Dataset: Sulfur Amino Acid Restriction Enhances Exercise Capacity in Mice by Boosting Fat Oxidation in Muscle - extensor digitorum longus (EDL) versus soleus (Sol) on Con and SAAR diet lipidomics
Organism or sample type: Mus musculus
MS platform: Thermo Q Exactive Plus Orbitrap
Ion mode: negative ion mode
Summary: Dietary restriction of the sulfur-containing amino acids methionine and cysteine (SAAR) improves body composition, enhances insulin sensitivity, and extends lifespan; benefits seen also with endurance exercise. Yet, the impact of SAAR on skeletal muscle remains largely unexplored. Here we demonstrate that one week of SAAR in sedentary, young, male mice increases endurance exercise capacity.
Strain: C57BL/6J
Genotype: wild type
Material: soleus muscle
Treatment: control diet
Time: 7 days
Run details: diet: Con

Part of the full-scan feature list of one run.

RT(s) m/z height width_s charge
817 757.647 5.2e5 13 1
817 476.276 2.4e5 8 -
817 496.282 1.7e5 7 -
817 633.583 1.6e5 25 -
817 661.506 1.6e5 10 -
817 551.504 1.4e5 36 -
817 734.536 1.4e5 8 -
819 709.431 6.5e5 14 1
819 832.548 4.2e5 14 1
819 733.600 2.4e5 11 1
819 857.596 1.5e5 18 -
820 839.619 9.5e5 13 1
820 852.575 9.3e5 14 1
820 563.541 8.3e5 11 1
820 861.592 6.5e5 15 1
820 768.497 6.1e5 17 1
820 439.379 4.6e5 8 1
820 649.614 3.9e5 14 1
820 284.259 3.8e5 10 -
820 880.606 3.5e5 8 1
820 579.394 2.2e5 64 1
820 698.604 2.1e5 19 -
820 778.596 2.0e5 13 -
820 805.608 2.0e5 7 -
820 950.516 1.9e5 6 -
820 893.604 1.8e5 8 -
820 844.470 1.6e5 6 -
820 686.568 1.2e5 11 -
820 679.982 1.2e5 28 3
822 407.389 7.2e5 10 1
822 288.031 5.6e5 212 -
822 734.311 4.9e5 11 1
822 849.503 3.0e5 7 1
822 899.583 2.1e5 7 -
822 467.447 2.0e5 33 -
822 439.358 1.8e5 11 -
822 806.614 1.7e5 7 -
822 886.504 1.6e5 6 -
822 309.101 1.6e5 13 -
822 965.761 1.4e5 15 1
